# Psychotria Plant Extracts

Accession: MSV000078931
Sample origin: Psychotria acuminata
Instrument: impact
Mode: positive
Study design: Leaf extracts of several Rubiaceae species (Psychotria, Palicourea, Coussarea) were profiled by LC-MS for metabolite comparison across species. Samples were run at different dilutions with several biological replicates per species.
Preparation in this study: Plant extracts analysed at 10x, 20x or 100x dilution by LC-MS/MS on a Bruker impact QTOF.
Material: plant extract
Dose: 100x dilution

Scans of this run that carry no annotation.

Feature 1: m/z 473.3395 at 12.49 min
strong (>30%): 473.3446
medium (5-30%): 96.1198 136.0280 137.0023 184.8911 223.9273 251.0326 253.7202 254.1293 306.2058 389.1924 402.1218 404.8083 430.4623

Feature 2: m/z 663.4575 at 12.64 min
strong (>30%): 663.4653
medium (5-30%): 184.8878 186.8807 311.3013 333.6619 379.9085 514.6030
weak (<5%): 116.0481 180.8652 226.9525 239.0209 255.0573 285.0311 303.2395 371.2263 383.1468 388.8480 415.7787 439.2247 441.2124 495.2655 496.2538 497.2696 566.2800 643.4532 655.2500 661.3625 661.8130

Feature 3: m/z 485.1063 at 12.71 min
strong (>30%): 184.8890 191.1521 191.9372 200.1830 210.2122 236.9639 239.9019 319.3780 330.7745 453.2800 464.3341 465.3511 471.9779

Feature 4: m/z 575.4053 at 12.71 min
strong (>30%): 575.4128
medium (5-30%): 184.8890 213.1368 230.9304 264.9188 275.1125 331.1873 331.7490 344.1371 394.2081 398.2054 443.2175 465.3254 508.3736 532.5598 541.7067 554.4877 557.4207 573.4321 573.6740

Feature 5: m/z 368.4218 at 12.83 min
strong (>30%): 368.4257
medium (5-30%): 171.0137 212.1382 252.1729 293.3263 337.3877 338.1595 362.0572

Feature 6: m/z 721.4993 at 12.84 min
strong (>30%): 721.5099
medium (5-30%): 123.1275 158.9666 173.1546 226.9549 241.0437 244.9435 280.1529 298.9192 309.2650 317.8962 334.9464 336.9272 372.1740 373.1576 380.8206 391.2339 418.6814 420.8630 449.0563 453.1651 491.8254 498.4952 528.6257 649.7591 671.0819 718.7246 719.5059

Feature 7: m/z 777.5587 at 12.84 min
strong (>30%): 777.5698
medium (5-30%): 226.9521 230.9634 242.9269 252.9922 260.9201 315.3216 317.0947 353.8334 371.1631 373.2383 378.1918 379.8968 413.2825 435.1505 444.9787 503.3232 507.1595 509.1678 526.8608 550.7769 691.4400 705.5528 707.4976 724.7720 753.3611 757.9404 772.9343

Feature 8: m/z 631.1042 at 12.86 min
strong (>30%): 124.9295 154.1433 158.9663 175.2192 213.1075 219.0670 226.9536 275.1451 299.1978 359.8865 362.9437 392.7705 401.2769 450.4067 465.9518 525.2264 575.9254 599.3629 612.5369 629.4343 629.5441

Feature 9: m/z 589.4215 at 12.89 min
strong (>30%): 589.4263
weak (<5%): 125.0608 150.9698 252.8728 254.9174 266.2062 301.2050 305.1522 371.1611 394.1288 409.1336 412.3080 419.2803 426.4343 426.4919 470.0079 477.2327 503.3953 514.4675 520.3937 532.3848 535.8254 543.3381 554.3935 578.4073 585.8264 586.9832 587.4389

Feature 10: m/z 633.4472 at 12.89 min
strong (>30%): 158.9651 226.9522 633.4545
medium (5-30%): 147.1258 200.9495 227.9551 252.8877 271.9850 294.9409 297.3007 298.9226 362.9205 365.2415 371.1802 430.9136 437.2081 551.6180 562.8656 569.2867 581.2440 585.5229 592.0233 601.1479 631.1135 631.5240

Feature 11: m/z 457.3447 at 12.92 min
strong (>30%): 457.3488
medium (5-30%): 184.9756 229.1402 272.7570 315.1627 421.9826 455.3372 455.4731

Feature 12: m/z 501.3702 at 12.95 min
strong (>30%): 130.9533 153.0924 158.9666 162.9437 184.8839 191.0280 226.9615 252.8881 261.1514 264.0768 275.1682 276.7220 308.3310 319.3134 343.1589 353.2494 370.1798 413.6586 467.8095 470.9486 499.3638

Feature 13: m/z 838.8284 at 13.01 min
strong (>30%): 158.9636 226.9526 362.9324
medium (5-30%): 107.8534 110.0325 175.0323 197.9728 265.9562 294.9349 302.2110 340.9101 354.8937 362.8188 363.8621 373.1922 430.1290 430.9102 431.9099 441.1538 465.2263 473.9036 496.8746 500.8532 563.2528 629.3747 682.4781 686.7222 837.0135

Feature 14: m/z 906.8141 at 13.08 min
strong (>30%): 226.9514 362.9312
medium (5-30%): 131.9414 158.9653 166.9774 216.9189 218.2547 228.9623 234.1015 239.9679 265.9529 269.1269 294.9445 295.0501 301.2014 318.1693 334.0581 340.1570 372.1662 430.9153 438.1739 488.8899 498.8921 525.0804 566.8936 593.3264 634.8787 723.8290

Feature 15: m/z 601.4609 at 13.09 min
strong (>30%): 192.9778 197.1278 229.0165 463.2577 569.2247 601.4645
medium (5-30%): 131.0718 158.9568 159.0898 179.0149 180.0073 180.9964 182.9990 184.0022 198.9793 213.0070 214.1169 226.9490 230.0025 243.9383 283.2528 301.2221 313.0460 515.3840 532.4534 538.2881 579.9637 599.4847

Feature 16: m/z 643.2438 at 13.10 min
strong (>30%): 283.2632 643.2503
medium (5-30%): 121.0119 137.0131 174.9847 190.1267 217.0243 226.9586 250.0689 301.2146 302.2158 343.2398 424.9308 445.2301 471.9639 473.2187 499.3971 585.9509 606.3630 606.3959 606.8926 607.4126 611.4188 623.4312 640.4066 640.4469 640.9614 641.4243

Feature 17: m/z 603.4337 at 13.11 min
strong (>30%): 119.1559 129.9893 178.9987 180.9842 210.9952 211.9931 217.0008 226.9518 242.9599 266.9760 280.1159 280.3358 298.2413 333.7814 340.0430 345.2043 387.2361 443.2920 455.3025 489.3205 489.3737 506.2746 536.0873 556.3205 566.2556 581.0135 601.4753 601.8427

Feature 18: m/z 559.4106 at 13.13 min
strong (>30%): 559.4166
medium (5-30%): 128.9591 142.9433 185.8915 192.0528 200.9579 211.9295 215.0586 216.9307 218.0872 238.9993 301.1976 320.2532 363.4293 365.9112 373.2306 373.7614 385.1908 395.8137 402.0668 426.8988 427.2690 494.2560 513.6912 545.9484 546.9021 547.3397 557.4402

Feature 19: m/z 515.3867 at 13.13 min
strong (>30%): 515.3900
medium (5-30%): 226.9520 313.0425 513.4155
weak (<5%): 107.9671 116.0523 122.1004 124.0789 158.9674 172.1112 185.8915 206.9609 251.9390 268.8495 302.2144 326.1714 362.7694 404.2688 417.8143 418.3271 429.3243 447.8339 484.9375 486.3673 490.5373 506.9426 513.7724 513.8416

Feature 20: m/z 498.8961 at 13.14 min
strong (>30%): 158.9630 172.1147 226.9538
medium (5-30%): 103.1133 107.9774 116.0545 118.0527 138.8820 139.9089 156.1396 159.0121 173.1136 217.1095 226.1761 226.8531 266.1380 285.0133 294.9408 318.0026 349.0240 352.1027 354.1039 355.1122 371.1763 455.1308 457.1228 458.1162 496.3093

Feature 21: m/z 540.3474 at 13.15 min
strong (>30%): 121.0996 129.9865 158.9683 188.1124 191.0446 197.9839 198.9597 200.9496 226.9561 231.0814 268.9442 268.9670 282.2843 283.2873 375.1826 471.0525 471.3636 472.3839 473.0806 474.3282 484.4204 503.8419 504.3423 534.2692 537.4313 538.3298 538.4396 538.6208

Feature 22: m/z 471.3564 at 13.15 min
strong (>30%): 469.3862
medium (5-30%): 116.0566 128.1467 129.9889 172.1105 199.1001 200.9551 321.9509 341.0975 349.1727 363.6532 368.1609 372.4466 374.8318 388.3025 415.8151 423.3204 429.3037 453.2498 455.9147 462.8210 466.9406 469.3235

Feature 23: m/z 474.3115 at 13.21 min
strong (>30%): 474.3149
medium (5-30%): 129.9873 135.0047 172.1151 173.1180 186.0870 200.9531 201.0539 201.9580 203.0654 207.2102 226.9491 237.9697 261.1420 308.3312 337.1941 388.3968 399.9705 411.1207 417.2573 422.0276 436.2889 439.2747 471.3613 472.2615 472.3687

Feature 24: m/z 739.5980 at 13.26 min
strong (>30%): 381.2974
medium (5-30%): 226.9504 265.9606 349.6862 359.2186 382.2988 383.3007 385.2314
weak (<5%): 158.9639 181.7817 197.9811 205.2238 214.8982 240.2810 243.9311 292.3420 296.9061 344.3289 380.3314 384.3042 409.1899 432.9073 481.0926 551.4684 579.8298 683.4039 685.4033 734.0012

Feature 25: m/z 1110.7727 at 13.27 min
strong (>30%): 226.9534 430.9171
medium (5-30%): 129.9940 158.9631 227.9606 228.9624 294.9443 309.2265 317.9281 318.7911 362.9272 381.2939 437.1801 459.0266 465.1962 474.9570 498.8972 502.0253 518.8557 567.8961 572.8157 634.8746 695.8221 701.2929 754.5908 770.8386 771.8889 905.6914

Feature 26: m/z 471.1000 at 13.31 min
strong (>30%): 116.0530 172.1149
medium (5-30%): 109.1431 115.9068 118.1373 128.1433 129.9848 130.0646 152.1314 158.0676 163.1347 173.1130 174.1122 204.0966 218.0729 226.9494 256.0630 286.0405 287.0511 291.1187 317.2015 320.0081 330.9015 385.1681 387.1628 401.1701 469.3659 471.0992

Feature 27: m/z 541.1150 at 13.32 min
strong (>30%): 541.1221
medium (5-30%): 301.0542
weak (<5%): 135.0052 149.0467 151.0434 156.9884 185.1545 201.9555 225.8833 281.0402 282.0495 302.0542 309.9239 341.9809 349.9697 364.1284 393.6988 407.1961 431.1911 468.7064 475.5218 483.4712 487.4574 495.8156 497.8519 502.8336 538.8726 539.4258

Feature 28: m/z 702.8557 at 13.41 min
strong (>30%): 158.9653 226.9523
medium (5-30%): 95.0867 108.0126 126.1046 128.9816 159.1702 228.9533 292.9173 294.9419 320.2959 360.8689 362.9196 371.1571 449.3050 500.3708 561.8600 633.5155 645.5093 672.9391
weak (<5%): 123.0435 230.9301 362.8755 363.9227 372.1547 430.9131 542.8276 673.3987

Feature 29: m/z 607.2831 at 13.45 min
strong (>30%): 547.2690 607.2904
medium (5-30%): 431.1835 433.2391 434.2423 446.2094 447.2159 448.2162 460.2218 461.2328 462.2419 487.2502 505.2187 541.1217 548.2738
weak (<5%): 459.2135 489.2360 491.2404 492.2485 503.2489 505.2680 506.2244 519.2467 542.1281 543.1235 549.2764 578.2556 579.2941

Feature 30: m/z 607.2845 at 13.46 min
strong (>30%): 547.2693 548.2743 607.2913
medium (5-30%): 431.1880 433.2398 445.2036 446.2110 447.2157 459.2252 460.2259 461.2335 473.2317 493.2716 505.2295 519.2348 541.1216
weak (<5%): 265.9641 432.1825 448.2248 462.2367 474.2431 487.2535 491.2566 492.2512 506.2323 507.2363 519.2708 549.2787

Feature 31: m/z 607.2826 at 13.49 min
strong (>30%): 446.2098 459.2157 460.2270 461.2337 473.2368 505.2159 519.2368 547.2673 548.2775
medium (5-30%): 128.9592 221.0958 225.0314 226.9562 352.8723 424.6734 431.1717 434.2462 445.2136 447.2253 462.2354 474.2259 491.2543 492.2349 519.2847 541.1271 542.1250 578.2555 579.3041
